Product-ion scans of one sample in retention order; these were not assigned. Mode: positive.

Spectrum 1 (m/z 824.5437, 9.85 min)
- (145.120,5)
- (175.130,5)
- (191.065,3)
- (756.558,100)
- (757.558,41)
- (758.555,11)
- (778.541,3)

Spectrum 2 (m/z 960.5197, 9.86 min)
- (125.058,5)
- (134.093,5)
- (158.954,5)
- (226.951,20)
- (239.122,4)
- (364.185,5)
- (395.199,5)
- (425.245,6)
- (587.527,8)
- (711.425,5)
- (756.557,100)
- (757.561,59)
- (758.570,13)
- (759.551,5)
- (759.600,8)
- (778.533,10)
- (779.543,12)
- (780.558,5)

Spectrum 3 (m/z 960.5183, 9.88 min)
- (165.090,6)
- (191.126,6)
- (226.952,21)
- (243.168,8)
- (285.163,6)
- (290.267,6)
- (321.141,7)
- (349.167,6)
- (379.199,6)
- (440.248,7)
- (571.331,7)
- (657.959,6)
- (756.560,100)
- (757.566,42)
- (758.563,24)
- (778.551,24)
- (779.548,12)
- (847.578,6)

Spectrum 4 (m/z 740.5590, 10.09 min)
- (89.059,9)
- (133.087,7)
- (145.127,7)
- (149.118,6)
- (164.008,6)
- (175.138,9)
- (184.072,15)
- (195.101,14)
- (205.042,5)
- (243.121,6)
- (282.152,5)
- (307.196,5)
- (421.239,7)
- (558.503,5)
- (560.490,6)
- (587.549,6)
- (601.516,9)
- (740.561,100)

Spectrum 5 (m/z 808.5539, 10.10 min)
- (103.078,9)
- (131.078,6)
- (146.981,13)
- (179.067,9)
- (184.073,100)
- (185.076,15)
- (192.130,8)
- (200.936,7)
- (210.082,7)
- (211.160,7)
- (226.951,10)
- (270.979,7)
- (279.113,6)
- (537.284,9)
- (740.549,21)
- (741.552,18)
- (751.515,7)
- (806.578,13)

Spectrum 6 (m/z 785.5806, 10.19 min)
- (125.003,6)
- (134.090,5)
- (146.981,20)
- (175.038,5)
- (181.083,10)
- (184.070,100)
- (185.076,7)
- (199.098,5)
- (232.913,6)
- (244.975,7)
- (511.268,12)
- (579.522,11)
- (601.531,5)
- (602.510,6)
- (642.845,5)
- (725.507,8)
- (782.547,6)
- (785.589,11)

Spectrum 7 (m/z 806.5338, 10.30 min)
- (135.002,9)
- (146.979,6)
- (164.999,3)
- (184.070,26)
- (199.100,4)
- (216.922,5)
- (219.009,4)
- (233.117,4)
- (270.980,4)
- (409.213,4)
- (532.255,4)
- (623.499,4)
- (738.441,4)
- (738.553,100)
- (739.546,42)
- (740.564,11)
- (741.552,4)
- (760.518,4)

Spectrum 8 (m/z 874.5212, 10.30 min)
- (133.099,5)
- (147.099,7)
- (177.112,7)
- (226.952,11)
- (239.083,5)
- (263.155,6)
- (329.187,5)
- (398.929,5)
- (433.181,6)
- (503.342,5)
- (559.516,7)
- (585.514,6)
- (606.873,5)
- (635.370,4)
- (738.548,100)
- (739.557,46)
- (740.552,12)
- (806.232,5)

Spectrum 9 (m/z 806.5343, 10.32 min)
- (86.098,3)
- (132.983,4)
- (145.121,7)
- (181.084,6)
- (184.069,18)
- (226.952,4)
- (270.974,5)
- (295.154,4)
- (353.192,4)
- (403.245,5)
- (738.546,100)
- (739.467,3)
- (739.551,37)
- (740.551,6)
- (740.616,4)
- (741.555,3)
- (760.548,4)

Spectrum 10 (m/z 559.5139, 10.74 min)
- (101.100,79)
- (123.127,78)
- (134.070,79)
- (137.151,69)
- (163.157,74)
- (209.146,94)
- (217.001,80)
- (227.034,100)
- (297.260,82)
- (309.238,74)
- (319.271,75)
- (323.301,71)
- (325.254,82)
- (404.370,91)
- (422.400,80)
- (447.371,71)
- (505.480,91)
- (557.662,93)

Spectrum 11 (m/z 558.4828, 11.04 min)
- (101.060,7)
- (174.986,8)
- (181.086,15)
- (197.126,7)
- (210.086,10)
- (212.100,7)
- (216.922,11)
- (223.101,14)
- (226.949,7)
- (246.230,8)
- (251.093,9)
- (284.991,7)
- (317.095,9)
- (353.236,7)
- (413.129,8)
- (432.364,9)
- (442.242,7)
- (558.482,100)

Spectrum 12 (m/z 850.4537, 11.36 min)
- (116.063,6)
- (124.047,8)
- (134.998,6)
- (158.960,17)
- (197.086,6)
- (205.044,7)
- (226.950,100)
- (227.010,7)
- (233.163,8)
- (270.979,8)
- (279.159,6)
- (294.932,19)
- (331.158,7)
- (403.224,6)
- (406.242,6)
- (578.508,16)
- (578.551,6)
- (647.250,10)

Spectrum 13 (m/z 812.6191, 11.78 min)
- (123.041,2)
- (132.992,2)
- (164.993,2)
- (208.138,2)
- (211.092,2)
- (225.070,2)
- (235.125,2)
- (270.983,2)
- (273.091,2)
- (281.016,2)
- (321.216,2)
- (335.142,2)
- (337.165,2)
- (443.155,2)
- (489.304,2)
- (605.533,2)
- (636.612,2)
- (812.620,100)

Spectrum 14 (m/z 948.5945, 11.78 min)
- (119.011,6)
- (146.981,5)
- (195.106,7)
- (211.088,7)
- (211.136,5)
- (222.126,6)
- (226.950,8)
- (262.029,6)
- (269.148,6)
- (299.094,6)
- (300.893,5)
- (517.250,6)
- (529.373,5)
- (812.616,100)
- (813.625,41)
- (814.609,12)
- (817.163,6)
- (823.798,6)

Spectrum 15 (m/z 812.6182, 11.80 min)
- (86.099,1)
- (93.073,1)
- (125.136,1)
- (146.981,2)
- (179.057,1)
- (237.105,2)
- (267.112,1)
- (315.014,2)
- (326.156,1)
- (335.216,2)
- (359.171,2)
- (380.275,1)
- (435.203,1)
- (459.207,1)
- (511.277,2)
- (605.557,1)
- (810.608,2)
- (812.618,100)

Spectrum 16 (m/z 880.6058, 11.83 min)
- (217.100,4)
- (233.185,8)
- (812.619,100)
- (813.624,43)
- (814.614,11)
- (815.638,4)
- (834.575,4)
- (835.615,4)

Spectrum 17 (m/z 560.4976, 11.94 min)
- (123.086,4)
- (137.062,9)
- (149.131,4)
- (184.033,3)
- (192.066,3)
- (193.084,5)
- (199.154,3)
- (209.076,3)
- (219.024,4)
- (219.172,3)
- (253.139,3)
- (307.114,3)
- (422.960,4)
- (424.126,3)
- (427.057,4)
- (447.192,4)
- (560.497,100)

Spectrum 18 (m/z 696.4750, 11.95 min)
- (123.034,8)
- (155.068,6)
- (177.084,6)
- (226.946,12)
- (237.063,6)
- (277.148,6)
- (305.119,6)
- (323.084,7)
- (338.984,7)
- (374.914,6)
- (381.186,6)
- (405.049,6)
- (458.239,6)
- (471.347,6)
- (545.438,8)
- (560.501,100)
- (561.502,46)
- (562.495,13)

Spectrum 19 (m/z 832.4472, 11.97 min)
- (87.049,4)
- (90.978,8)
- (123.041,4)
- (137.062,4)
- (158.964,28)
- (163.000,4)
- (212.098,4)
- (226.950,100)
- (228.951,5)
- (230.990,4)
- (249.061,4)
- (250.970,4)
- (271.995,4)
- (293.162,3)
- (295.117,5)
- (295.157,10)
- (560.496,15)
- (561.504,12)

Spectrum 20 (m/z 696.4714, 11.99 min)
- (181.085,4)
- (193.083,5)
- (327.175,3)
- (560.501,100)
- (561.497,34)
- (562.498,15)
- (693.625,3)

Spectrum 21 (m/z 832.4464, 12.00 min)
- (156.985,6)
- (158.964,22)
- (173.075,17)
- (197.078,4)
- (212.104,4)
- (219.158,4)
- (226.949,100)
- (227.951,6)
- (230.027,4)
- (291.115,4)
- (293.033,4)
- (295.110,7)
- (295.146,10)
- (296.162,5)
- (297.124,5)
- (319.150,4)
- (560.498,11)
- (561.506,6)

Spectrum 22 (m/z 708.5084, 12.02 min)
- (439.193,5)
- (495.259,69)
- (496.264,11)
- (497.287,4)
- (551.323,77)
- (552.326,28)
- (553.331,6)
- (607.388,100)
- (608.308,3)
- (608.388,38)
- (609.378,6)
- (663.449,71)
- (664.450,33)
- (665.453,7)
- (708.508,4)

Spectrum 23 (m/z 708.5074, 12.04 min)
- (439.196,7)
- (495.263,70)
- (496.268,17)
- (497.268,4)
- (551.327,95)
- (552.327,26)
- (553.326,10)
- (607.389,100)
- (608.318,3)
- (608.390,34)
- (609.398,11)
- (663.449,80)
- (664.453,25)
- (665.466,6)

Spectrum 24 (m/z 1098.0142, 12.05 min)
- (267.157,6)
- (431.212,6)
- (433.180,10)
- (433.277,5)
- (434.295,6)
- (435.195,13)
- (435.237,9)
- (435.296,8)
- (436.208,5)
- (437.197,11)
- (438.189,5)
- (439.188,5)
- (439.231,21)
- (560.410,8)
- (560.497,100)
- (561.448,6)
- (561.503,31)
- (562.516,12)

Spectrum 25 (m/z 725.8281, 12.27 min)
- (117.093,3)
- (123.117,4)
- (133.083,4)
- (158.961,4)
- (179.065,5)
- (196.068,4)
- (256.111,4)
- (269.141,4)
- (270.977,4)
- (274.147,4)
- (385.198,6)
- (425.260,5)
- (453.233,4)
- (511.286,4)
- (685.350,4)
- (685.432,100)
- (686.441,35)
- (687.433,10)

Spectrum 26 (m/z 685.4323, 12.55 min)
- (137.131,6)
- (147.001,6)
- (148.982,6)
- (162.050,8)
- (162.994,9)
- (195.105,10)
- (231.097,6)
- (255.117,7)
- (262.072,6)
- (275.108,7)
- (317.095,6)
- (353.150,6)
- (385.180,5)
- (615.492,71)
- (616.502,25)
- (617.510,9)
- (683.431,6)
- (685.440,100)

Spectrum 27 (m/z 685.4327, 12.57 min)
- (151.076,4)
- (175.032,5)
- (195.098,7)
- (197.072,5)
- (209.074,5)
- (237.105,6)
- (270.981,4)
- (275.045,4)
- (295.157,4)
- (323.141,6)
- (355.174,4)
- (387.170,4)
- (421.296,5)
- (479.249,4)
- (615.494,40)
- (616.497,14)
- (617.502,11)
- (685.432,100)

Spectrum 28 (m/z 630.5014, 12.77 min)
- (148.015,8)
- (195.098,7)
- (209.082,7)
- (226.949,6)
- (275.151,7)
- (279.158,7)
- (293.068,7)
- (311.146,14)
- (379.190,7)
- (380.012,6)
- (405.179,7)
- (497.263,6)
- (555.304,6)
- (560.503,16)
- (562.513,100)
- (563.456,13)
- (563.515,29)
- (564.513,8)

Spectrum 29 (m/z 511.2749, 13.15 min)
- (77.041,8)
- (81.072,7)
- (124.938,13)
- (138.059,6)
- (139.036,6)
- (142.935,21)
- (170.978,84)
- (227.006,23)
- (245.016,9)
- (283.255,9)
- (299.044,6)
- (303.861,6)
- (341.299,6)
- (465.230,56)
- (465.316,6)
- (466.232,7)
- (509.248,13)
- (511.276,100)

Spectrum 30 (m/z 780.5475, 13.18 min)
- (146.982,100)
- (164.989,9)
- (184.073,100)
- (232.903,9)
- (417.243,6)
- (465.229,9)
- (511.280,20)
- (524.314,7)
- (575.501,25)
- (576.516,9)
- (579.547,8)
- (597.486,41)
- (598.491,31)
- (601.513,14)
- (721.478,65)
- (722.472,25)
- (725.504,14)
- (780.544,60)

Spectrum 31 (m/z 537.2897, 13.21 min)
- (123.067,6)
- (128.145,5)
- (164.921,5)
- (176.059,6)
- (200.953,100)
- (226.944,11)
- (249.106,6)
- (268.933,10)
- (281.288,5)
- (306.133,5)
- (310.938,5)
- (325.159,6)
- (336.926,14)
- (339.103,6)
- (404.920,5)
- (440.951,5)
- (497.263,6)
- (537.295,15)

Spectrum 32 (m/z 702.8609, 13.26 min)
- (158.964,20)
- (184.068,3)
- (226.949,100)
- (227.954,3)
- (294.935,3)
- (362.922,15)
- (430.907,5)
- (497.258,3)

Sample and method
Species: Mus musculus
Instrument: maXis 4G
Treatment: vehicle
Material: colon
Extract: methanol-water (7:3)
Title: Bile acids gavage experiment
